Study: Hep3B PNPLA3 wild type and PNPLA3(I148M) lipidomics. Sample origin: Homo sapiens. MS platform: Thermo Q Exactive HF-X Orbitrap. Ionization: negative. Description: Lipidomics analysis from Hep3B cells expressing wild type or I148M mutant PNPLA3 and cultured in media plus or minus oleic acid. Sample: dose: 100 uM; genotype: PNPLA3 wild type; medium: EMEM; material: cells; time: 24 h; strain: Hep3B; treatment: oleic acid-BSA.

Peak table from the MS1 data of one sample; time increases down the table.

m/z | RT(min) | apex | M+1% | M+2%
1519.847 | 16.10 | 5.6e4 | - | -
937.675 | 16.10 | 5.0e4 | - | -
918.621 | 16.10 | 4.6e4 | - | -
1373.844 | 16.10 | 4.1e4 | - | -
816.573 | 16.10 | 3.9e4 | - | -
706.580 | 16.11 | 2.5e5 | - | -
792.583 | 16.11 | 1.2e5 | 39 | -
313.238 | 16.11 | 5.2e4 | - | -
312.172 | 16.11 | 4.9e4 | - | -
650.517 | 16.11 | 4.5e4 | - | -
1044.857 | 16.11 | 4.5e4 | - | -
530.310 | 16.11 | 3.7e4 | - | -
890.588 | 16.13 | 2.0e5 | 60 | 25
922.661 | 16.13 | 1.9e5 | 60 | 23
708.615 | 16.13 | 1.8e5 | 37 | -
1337.867 | 16.13 | 9.4e4 | 76 | 49
958.576 | 16.13 | 7.4e4 | - | -
639.595 | 16.13 | 6.5e4 | - | -
1055.733 | 16.13 | 6.3e4 | - | -
808.667 | 16.13 | 6.1e4 | - | -
1190.770 | 16.13 | 4.8e4 | - | -
836.629 | 16.13 | 4.7e4 | - | -
743.634 | 16.13 | 4.2e4 | - | -
939.679 | 16.13 | 4.0e4 | - | -
769.624 | 16.13 | 3.9e4 | - | -
776.603 | 16.14 | 2.5e5 | 35 | -
846.616 | 16.14 | 7.4e4 | - | -
662.609 | 16.14 | 6.9e4 | 64 | -
224.880 | 16.14 | 5.4e4 | - | -
1150.784 | 16.14 | 4.9e4 | - | -
1264.776 | 16.16 | 5.9e4 | 104 | -
1151.787 | 16.16 | 5.7e4 | - | -
835.627 | 16.17 | 1.3e5 | - | -
1274.796 | 16.17 | 6.0e4 | 74 | -
660.595 | 16.17 | 5.5e4 | - | -
764.603 | 16.20 | 2.0e5 | 39 | -
752.603 | 16.20 | 9.7e4 | 47 | -
696.616 | 16.20 | 8.0e4 | 59 | -
684.616 | 16.20 | 6.5e4 | 38 | -
694.598 | 16.20 | 4.7e4 | - | -
713.537 | 16.20 | 4.4e4 | - | -
692.620 | 16.22 | 2.1e5 | 35 | -
760.610 | 16.22 | 2.0e5 | 67 | -
774.593 | 16.22 | 7.5e4 | - | -
792.614 | 16.22 | 4.2e4 | - | -
778.640 | 16.23 | 9.2e4 | 31 | -
936.671 | 16.23 | 9.0e4 | - | -
1307.856 | 16.23 | 4.5e4 | 86 | 39
1123.608 | 16.23 | 4.1e4 | - | -
642.560 | 16.27 | 8.3e4 | 45 | 35
868.689 | 16.27 | 7.4e4 | 43 | -
606.583 | 16.27 | 5.9e4 | - | -
359.071 | 16.27 | 5.1e4 | - | -
640.590 | 16.27 | 4.9e4 | - | -
704.621 | 16.29 | 2.2e5 | 49 | 16
772.608 | 16.29 | 1.7e5 | 55 | -
912.670 | 16.29 | 6.5e4 | - | -
848.652 | 16.29 | 4.5e4 | - | -
894.619 | 16.30 | 5.8e4 | 65 | -
799.665 | 16.32 | 9.8e4 | 39 | -
995.661 | 16.32 | 8.5e4 | 51 | -
778.619 | 16.32 | 7.0e4 | - | -
710.629 | 16.32 | 6.2e4 | - | -
711.633 | 16.32 | 4.8e4 | - | -
927.675 | 16.33 | 2.2e5 | 40 | 14
1034.737 | 16.33 | 2.1e5 | 60 | 27
874.665 | 16.33 | 5.1e4 | - | -
857.579 | 16.33 | 4.4e4 | - | -
1063.649 | 16.33 | 3.8e4 | - | -
734.593 | 16.35 | 5.4e4 | - | -
1051.827 | 16.37 | 9.8e4 | 77 | -
666.604 | 16.37 | 5.7e4 | - | -
850.633 | 16.38 | 1.5e5 | 52 | -
983.840 | 16.39 | 1.2e5 | 71 | 29
362.941 | 16.39 | 4.8e4 | - | -
779.548 | 16.39 | 4.6e4 | - | -
812.620 | 16.41 | 9.6e4 | - | -
1221.820 | 16.41 | 6.9e4 | 68 | -
711.559 | 16.41 | 5.9e4 | - | -
1134.786 | 16.42 | 2.7e5 | 60 | 27
1316.768 | 16.42 | 2.1e5 | 77 | 35
1170.766 | 16.42 | 1.5e5 | 55 | 54
1384.755 | 16.42 | 9.9e4 | 68 | 29
831.608 | 16.42 | 8.9e4 | - | -
528.470 | 16.42 | 7.3e4 | - | -
1197.785 | 16.42 | 5.1e4 | 73 | -
1332.736 | 16.42 | 4.3e4 | 82 | -
1310.751 | 16.42 | 3.9e4 | 123 | -
555.499 | 16.44 | 1.2e5 | - | -
737.578 | 16.44 | 1.2e5 | - | -
481.332 | 16.44 | 1.2e5 | - | -
693.570 | 16.44 | 1.1e5 | 38 | -
539.505 | 16.44 | 6.3e4 | 42 | -
221.154 | 16.44 | 6.0e4 | - | -
1264.752 | 16.44 | 5.5e4 | 113 | -
249.032 | 16.44 | 4.6e4 | - | -
1044.757 | 16.44 | 4.2e4 | - | -
499.435 | 16.46 | 1.4e5 | 40 | -
583.531 | 16.46 | 6.6e4 | 45 | -
885.707 | 16.46 | 5.8e4 | - | -
248.945 | 16.46 | 5.5e4 | - | -
939.679 | 16.46 | 5.1e4 | - | -
579.572 | 16.46 | 4.8e4 | 55 | -
682.593 | 16.46 | 4.2e4 | - | -
541.483 | 16.46 | 4.2e4 | - | -
760.609 | 16.47 | 3.5e5 | 48 | -
248.890 | 16.47 | 5.0e4 | - | -
646.616 | 16.47 | 3.9e4 | - | -
670.575 | 16.49 | 5.2e4 | - | -
796.669 | 16.49 | 5.1e4 | - | -
910.660 | 16.50 | 1.5e5 | 49 | -
874.702 | 16.50 | 1.4e5 | 57 | -
668.577 | 16.50 | 1.3e5 | - | -
632.599 | 16.50 | 1.3e5 | 55 | -
695.596 | 16.50 | 1.2e5 | 46 | -
1291.861 | 16.51 | 5.2e4 | 92 | -
779.548 | 16.53 | 5.1e4 | - | -
730.577 | 16.56 | 1.6e5 | 48 | 13
708.615 | 16.56 | 4.4e4 | - | -
834.678 | 16.58 | 2.1e5 | - | -
824.618 | 16.58 | 1.8e5 | 55 | -
786.602 | 16.58 | 8.7e4 | - | -
776.603 | 16.58 | 4.1e4 | - | -
348.954 | 16.59 | 4.0e4 | - | -
756.592 | 16.61 | 3.3e5 | 49 | -
719.587 | 16.61 | 8.8e4 | - | -
831.596 | 16.61 | 8.4e4 | - | -
624.594 | 16.62 | 1.2e5 | - | -
728.642 | 16.64 | 1.6e5 | 26 | -
796.630 | 16.64 | 1.2e5 | - | -
280.983 | 16.64 | 6.7e4 | - | -
666.603 | 16.65 | 1.7e5 | - | -
848.617 | 16.65 | 1.3e5 | - | -
446.906 | 16.65 | 1.0e5 | - | -
835.682 | 16.65 | 8.3e4 | - | -
372.901 | 16.65 | 7.2e4 | - | -
1191.782 | 16.65 | 6.6e4 | 102 | -
895.664 | 16.65 | 6.4e4 | - | -
678.549 | 16.65 | 5.5e4 | - | -
206.942 | 16.65 | 5.4e4 | - | -
285.207 | 16.65 | 4.4e4 | - | -
1340.240 | 16.67 | 2.4e5 | 99 | -
747.616 | 16.67 | 1.8e5 | - | -
1331.213 | 16.67 | 1.7e5 | 67 | 57
214.467 | 16.67 | 1.6e5 | - | -
1330.211 | 16.67 | 1.2e5 | - | -
654.606 | 16.67 | 1.2e5 | - | -
697.961 | 16.67 | 1.1e5 | - | -
687.340 | 16.67 | 9.5e4 | - | -
726.541 | 16.67 | 8.7e4 | - | -
972.739 | 16.67 | 7.7e4 | - | -
302.830 | 16.67 | 6.9e4 | - | -
754.532 | 16.67 | 6.9e4 | - | -
766.757 | 16.67 | 6.4e4 | - | -
718.616 | 16.67 | 6.4e4 | - | -
1397.888 | 16.67 | 5.2e4 | 79 | -
778.659 | 16.68 | 2.1e5 | 50 | -
1086.729 | 16.68 | 8.5e4 | 109 | -
722.591 | 16.68 | 5.0e4 | - | -
326.188 | 16.68 | 4.1e4 | - | -
485.000 | 16.70 | 1.2e5 | - | -
582.880 | 16.70 | 5.9e4 | - | -
229.937 | 16.70 | 3.8e4 | - | -
797.651 | 16.71 | 7.0e4 | - | -
836.617 | 16.73 | 2.8e5 | 46 | 15
785.652 | 16.73 | 1.2e5 | - | -
1059.891 | 16.73 | 9.9e4 | 79 | -
736.586 | 16.73 | 8.5e4 | - | -
720.590 | 16.73 | 4.9e4 | - | -
872.692 | 16.74 | 2.7e5 | 60 | -
914.667 | 16.74 | 1.7e5 | - | -
1029.870 | 16.74 | 1.1e5 | 38 | -
991.902 | 16.74 | 1.1e5 | 60 | -
940.672 | 16.74 | 7.0e4 | - | -
1001.842 | 16.74 | 6.9e4 | 58 | -
826.678 | 16.74 | 5.2e4 | 76 | -
1126.852 | 16.74 | 4.4e4 | - | -
981.651 | 16.76 | 9.9e4 | - | -
1049.639 | 16.76 | 5.8e4 | - | -
723.593 | 16.76 | 5.3e4 | 56 | -
913.663 | 16.79 | 3.0e5 | - | -
758.608 | 16.79 | 1.4e5 | 46 | -
1182.809 | 16.79 | 1.0e5 | 63 | -
900.652 | 16.79 | 3.8e4 | 86 | -
882.705 | 16.80 | 3.2e5 | 49 | 18
915.671 | 16.80 | 6.4e4 | - | -
705.577 | 16.80 | 5.8e4 | - | -
950.692 | 16.80 | 4.7e4 | 69 | -
674.484 | 16.80 | 4.6e4 | - | -
401.083 | 16.80 | 3.8e4 | - | -
802.617 | 16.82 | 4.6e4 | - | -
975.633 | 16.82 | 3.8e4 | - | -
249.033 | 16.82 | 3.8e4 | - | -
640.580 | 16.83 | 7.9e4 | 57 | -
701.511 | 16.83 | 4.0e4 | 65 | -
780.582 | 16.85 | 2.5e5 | 55 | -
741.652 | 16.85 | 9.6e4 | - | -
786.660 | 16.85 | 5.5e4 | - | -
752.642 | 16.85 | 5.2e4 | - | -
809.639 | 16.86 | 8.8e4 | 57 | -
708.608 | 16.86 | 6.1e4 | - | -
801.622 | 16.88 | 1.1e5 | - | -
982.655 | 16.88 | 5.9e4 | - | -
1044.858 | 16.89 | 4.0e4 | - | -
852.649 | 16.89 | 3.8e4 | - | -
824.620 | 16.91 | 4.2e4 | - | -
762.600 | 16.92 | 2.2e5 | 52 | 28
894.620 | 16.92 | 1.8e5 | 45 | 16
962.608 | 16.92 | 6.5e4 | 43 | -
748.608 | 16.94 | 2.1e5 | 57 | 19
1194.809 | 16.94 | 1.6e5 | 55 | 27
1057.749 | 16.94 | 8.9e4 | 60 | -
796.630 | 16.94 | 5.8e4 | - | -
728.642 | 16.94 | 4.9e4 | - | -
696.611 | 16.94 | 4.2e4 | - | -
1083.764 | 16.96 | 2.6e5 | 76 | -
706.636 | 16.96 | 2.4e5 | 47 | 16
680.620 | 16.96 | 2.1e5 | 47 | 13
774.623 | 16.96 | 1.7e5 | 59 | -
778.639 | 16.97 | 6.7e4 | - | -
723.626 | 16.97 | 4.4e4 | - | -
1097.860 | 16.99 | 3.8e4 | - | -
874.634 | 17.02 | 3.7e5 | 47 | -
810.682 | 17.03 | 2.5e5 | 46 | -
873.677 | 17.03 | 1.6e5 | 43 | 17
848.657 | 17.03 | 1.0e5 | 65 | -
781.609 | 17.03 | 8.9e4 | - | -
992.663 | 17.03 | 8.8e4 | - | -
771.639 | 17.05 | 9.0e4 | 39 | -
839.620 | 17.05 | 4.7e4 | - | -
248.889 | 17.05 | 4.2e4 | - | -
816.609 | 17.05 | 3.9e4 | - | -
766.618 | 17.06 | 1.6e5 | 54 | -
698.631 | 17.06 | 9.1e4 | - | -
774.601 | 17.06 | 7.8e4 | 47 | -
214.470 | 17.06 | 6.8e4 | - | -
779.616 | 17.06 | 6.4e4 | - | -
777.549 | 17.06 | 5.6e4 | - | -
825.687 | 17.06 | 4.0e4 | 64 | -
1411.904 | 17.08 | 1.2e5 | 47 | -
778.611 | 17.08 | 7.7e4 | - | -
588.898 | 17.08 | 5.5e4 | - | -
920.676 | 17.08 | 5.1e4 | 60 | -
984.736 | 17.08 | 4.3e4 | - | -
692.287 | 17.08 | 4.3e4 | - | -
229.108 | 17.08 | 4.1e4 | - | -
868.605 | 17.09 | 9.6e4 | 40 | -
297.153 | 17.09 | 8.6e4 | - | -
368.961 | 17.09 | 7.7e4 | - | -
1059.763 | 17.09 | 4.6e4 | 66 | -
953.695 | 17.11 | 1.0e5 | 58 | -
520.910 | 17.13 | 1.6e5 | - | -
848.694 | 17.13 | 4.6e4 | - | -
248.886 | 17.13 | 3.9e4 | - | -
843.593 | 17.16 | 1.0e5 | - | -
983.732 | 17.16 | 5.9e4 | - | -
839.619 | 17.16 | 4.1e4 | 76 | -
861.596 | 17.16 | 4.0e4 | - | -
1009.748 | 17.17 | 3.5e5 | 67 | 24
763.603 | 17.17 | 1.0e5 | - | -
1085.778 | 17.17 | 4.1e4 | - | -
696.608 | 17.19 | 6.8e4 | 71 | 52
723.626 | 17.19 | 6.7e4 | 40 | -
348.954 | 17.19 | 4.7e4 | - | -
668.620 | 17.21 | 2.1e5 | 43 | -
736.612 | 17.21 | 1.6e5 | 52 | -
872.638 | 17.21 | 1.4e5 | - | -
314.112 | 17.23 | 5.6e4 | - | -
1035.764 | 17.24 | 1.2e5 | 53 | 26
825.633 | 17.24 | 4.8e4 | - | -
918.619 | 17.26 | 1.4e5 | 64 | -
916.693 | 17.26 | 9.0e4 | - | -
695.638 | 17.26 | 6.5e4 | - | -
986.608 | 17.26 | 4.0e4 | - | -
888.671 | 17.27 | 3.1e5 | 58 | 29
873.642 | 17.27 | 8.2e4 | - | -
1199.628 | 17.27 | 7.9e4 | - | -
795.635 | 17.27 | 5.6e4 | - | -
979.693 | 17.27 | 4.2e4 | - | -
876.644 | 17.29 | 1.5e5 | 52 | -
943.653 | 17.29 | 7.0e4 | - | -
1011.641 | 17.29 | 5.2e4 | - | -
982.672 | 17.29 | 4.3e4 | - | -
738.583 | 17.29 | 4.2e4 | - | -
1063.654 | 17.31 | 2.1e5 | - | -
1029.868 | 17.31 | 1.4e5 | 37 | -
989.650 | 17.31 | 1.2e5 | - | -
1001.842 | 17.31 | 1.1e5 | 71 | 56
820.645 | 17.31 | 1.0e5 | 53 | -
1125.849 | 17.31 | 6.7e4 | 67 | 46
710.650 | 17.31 | 6.5e4 | - | -
1125.623 | 17.31 | 5.7e4 | 70 | -
1008.897 | 17.31 | 4.9e4 | - | -
852.391 | 17.31 | 4.0e4 | - | -
867.085 | 17.31 | 4.0e4 | - | -
329.233 | 17.31 | 3.9e4 | - | -
1059.890 | 17.32 | 1.7e5 | 81 | 31
1131.640 | 17.32 | 9.7e4 | - | -
973.671 | 17.32 | 5.9e4 | - | -
1674.382 | 17.32 | 5.9e4 | - | -
788.618 | 17.32 | 3.7e4 | - | -
915.689 | 17.34 | 2.4e5 | - | -
780.634 | 17.34 | 2.1e5 | 47 | -
991.902 | 17.34 | 2.0e5 | 62 | 25
712.646 | 17.34 | 1.7e5 | 52 | -
214.470 | 17.34 | 8.1e4 | - | -
778.638 | 17.34 | 6.8e4 | - | -
917.650 | 17.34 | 5.7e4 | - | -
1012.649 | 17.34 | 5.0e4 | - | -
1267.614 | 17.34 | 4.7e4 | - | -
985.637 | 17.34 | 4.3e4 | - | -
509.494 | 17.35 | 2.8e5 | 38 | -
849.662 | 17.35 | 1.1e5 | - | -
685.506 | 17.35 | 6.3e4 | - | -
860.149 | 17.35 | 4.4e4 | 59 | -
877.687 | 17.35 | 4.0e4 | - | -
664.625 | 17.37 | 3.1e5 | 50 | 11
1208.825 | 17.37 | 2.6e5 | 85 | 31
732.613 | 17.37 | 2.1e5 | 39 | -
896.676 | 17.37 | 1.4e5 | 60 | 23
1132.643 | 17.37 | 7.4e4 | 52 | -
990.653 | 17.37 | 7.3e4 | - | -
911.706 | 17.37 | 5.4e4 | - | -
859.236 | 17.37 | 4.1e4 | - | -
1080.634 | 17.37 | 4.0e4 | - | -
697.610 | 17.38 | 2.9e5 | 40 | 19
634.615 | 17.38 | 2.4e5 | 36 | -
1064.657 | 17.38 | 1.3e5 | 29 | -
1057.636 | 17.38 | 9.7e4 | 51 | -
863.704 | 17.38 | 8.0e4 | - | -
794.597 | 17.38 | 6.5e4 | - | -
1193.611 | 17.38 | 5.0e4 | - | -
1675.385 | 17.38 | 4.8e4 | - | -
472.082 | 17.38 | 4.0e4 | - | -
826.633 | 17.39 | 1.6e5 | 62 | -
876.683 | 17.39 | 5.8e4 | - | -
567.536 | 17.39 | 5.5e4 | - | -
795.592 | 17.39 | 5.4e4 | - | -
945.728 | 17.39 | 4.9e4 | - | -
944.662 | 17.39 | 4.7e4 | - | -
710.627 | 17.41 | 1.1e5 | 54 | -
778.616 | 17.41 | 8.0e4 | - | -
668.621 | 17.42 | 1.3e5 | 47 | -
779.621 | 17.42 | 6.5e4 | - | -
315.254 | 17.42 | 4.1e4 | - | -
629.443 | 17.44 | 4.7e4 | - | -
1300.091 | 17.45 | 4.2e4 | - | -
1378.108 | 17.47 | 1.3e5 | 88 | 42
1290.152 | 17.47 | 5.7e4 | 94 | -
862.654 | 17.47 | 5.0e4 | - | -
662.610 | 17.48 | 5.4e4 | 49 | -
694.635 | 17.50 | 8.8e4 | - | -
214.466 | 17.50 | 4.4e4 | - | -
870.704 | 17.51 | 7.9e4 | - | -
706.636 | 17.60 | 3.4e5 | 45 | 13
774.623 | 17.60 | 2.7e5 | 49 | 14
696.607 | 17.60 | 4.1e4 | - | -
852.649 | 17.62 | 1.4e5 | 56 | -
814.636 | 17.62 | 1.2e5 | 44 | 20
758.608 | 17.62 | 7.4e4 | 46 | -
784.623 | 17.63 | 1.3e5 | 44 | -
674.646 | 17.63 | 4.5e4 | - | -
737.642 | 17.65 | 1.2e5 | 55 | -
710.622 | 17.66 | 1.5e5 | 62 | 48
867.669 | 17.66 | 7.0e4 | - | -
834.629 | 17.66 | 5.4e4 | 63 | -
747.615 | 17.68 | 1.6e5 | - | -
1006.785 | 17.68 | 3.8e4 | 90 | -
652.625 | 17.69 | 3.5e5 | 45 | 13
720.613 | 17.69 | 2.6e5 | 42 | -
684.608 | 17.69 | 6.3e4 | - | -
704.657 | 17.69 | 4.6e4 | - | -
642.597 | 17.69 | 4.5e4 | - | -
762.625 | 17.71 | 2.6e5 | 47 | -
1085.779 | 17.71 | 6.8e4 | 79 | -
682.637 | 17.73 | 1.2e5 | 41 | -
750.624 | 17.73 | 1.2e5 | 46 | -
866.665 | 17.73 | 1.2e5 | - | -
985.748 | 17.73 | 5.3e4 | 55 | -
786.639 | 17.79 | 5.8e4 | 69 | -
242.994 | 17.80 | 3.9e4 | - | -
1105.768 | 17.82 | 1.3e5 | 62 | -
1173.753 | 17.82 | 6.1e4 | - | -
312.172 | 17.82 | 4.5e4 | - | -
720.590 | 17.83 | 7.7e4 | - | -
249.030 | 17.83 | 3.9e4 | - | -
854.664 | 17.85 | 2.2e5 | 53 | 18
694.965 | 17.85 | 6.4e4 | - | -
668.613 | 17.85 | 6.2e4 | - | -
275.076 | 17.85 | 4.8e4 | - | -
1007.898 | 17.85 | 4.0e4 | - | -
670.609 | 17.85 | 3.9e4 | - | -
747.631 | 17.87 | 3.2e5 | - | -
214.469 | 17.87 | 1.1e5 | - | -
241.996 | 17.87 | 1.1e5 | - | -
780.673 | 17.87 | 9.8e4 | 65 | -
694.290 | 17.87 | 7.8e4 | - | -
1336.244 | 17.87 | 7.8e4 | - | -
1344.272 | 17.87 | 6.6e4 | - | -
455.411 | 17.87 | 5.6e4 | - | -
